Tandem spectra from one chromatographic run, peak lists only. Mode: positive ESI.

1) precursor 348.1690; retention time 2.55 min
> [86.105, 17]
> [98.100, 20]
> [129.054, 21]
> [139.039, 16]
> [156.140, 37]
> [157.051, 21]
> [169.091, 16]
> [174.146, 100]
> [174.154, 38]
> [215.090, 22]

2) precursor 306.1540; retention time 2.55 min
> [98.101, 11]
> [125.058, 14]
> [147.041, 19]
> [147.047, 14]
> [160.956, 12]
> [174.054, 100]
> [174.062, 55]
> [174.146, 12]
> [197.077, 15]
> [218.144, 11]

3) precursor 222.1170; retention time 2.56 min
> [94.064, 19]
> [121.088, 21]
> [131.075, 15]
> [146.097, 29]
> [160.108, 17]
> [162.092, 24]
> [162.129, 100]
> [164.109, 17]
> [175.098, 15]
> [204.141, 13]

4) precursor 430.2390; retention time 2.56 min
> [130.052, 39]
> [136.082, 16]
> [147.076, 100]
> [184.141, 17]
> [185.160, 44]
> [185.173, 39]
> [201.090, 29]
> [213.158, 58]
> [218.112, 53]
> [218.126, 57]

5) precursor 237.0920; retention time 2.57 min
> [91.051, 11]
> [91.058, 15]
> [107.084, 11]
> [120.081, 100]
> [121.092, 15]
> [122.096, 11]
> [131.050, 11]
> [147.070, 11]
> [219.133, 18]
> [220.132, 12]

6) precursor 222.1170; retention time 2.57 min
> [94.062, 10]
> [94.070, 14]
> [121.085, 22]
> [134.095, 13]
> [146.098, 21]
> [160.111, 28]
> [162.095, 12]
> [162.130, 100]
> [176.107, 11]
> [204.138, 23]

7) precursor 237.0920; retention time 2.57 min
> [112.076, 12]
> [120.081, 100]
> [121.031, 13]
> [121.085, 12]
> [134.098, 13]
> [136.077, 12]
> [137.084, 31]
> [148.076, 19]
> [166.092, 15]
> [220.124, 16]

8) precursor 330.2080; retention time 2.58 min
> [86.059, 49]
> [86.067, 13]
> [86.099, 17]
> [100.112, 100]
> [114.094, 14]
> [150.089, 17]
> [165.057, 12]
> [178.085, 18]
> [209.166, 46]
> [312.238, 11]

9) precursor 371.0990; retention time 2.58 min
> [126.091, 10]
> [167.069, 62]
> [179.014, 23]
> [181.091, 12]
> [208.099, 23]
> [213.061, 9]
> [220.091, 11]
> [223.042, 100]
> [224.043, 9]
> [265.162, 9]

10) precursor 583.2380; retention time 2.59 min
> [126.057, 24]
> [138.057, 100]
> [144.064, 21]
> [168.064, 24]
> [204.083, 24]
> [204.089, 59]
> [280.120, 20]
> [505.253, 18]
> [546.256, 19]
> [583.234, 25]

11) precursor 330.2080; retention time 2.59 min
> [86.061, 36]
> [100.112, 100]
> [114.096, 20]
> [128.115, 18]
> [130.904, 15]
> [150.090, 19]
> [185.162, 17]
> [200.127, 24]
> [217.166, 29]
> [267.111, 23]

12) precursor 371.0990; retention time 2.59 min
> [114.067, 25]
> [129.104, 26]
> [167.069, 39]
> [167.078, 38]
> [179.020, 21]
> [182.096, 18]
> [208.100, 56]
> [223.041, 100]
> [293.112, 23]
> [309.173, 18]

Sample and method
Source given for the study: cover crops
Preparation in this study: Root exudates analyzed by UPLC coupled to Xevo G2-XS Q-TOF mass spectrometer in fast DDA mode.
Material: root exudate
Title: CoverCrop RootExudates LCMS/MS DDA
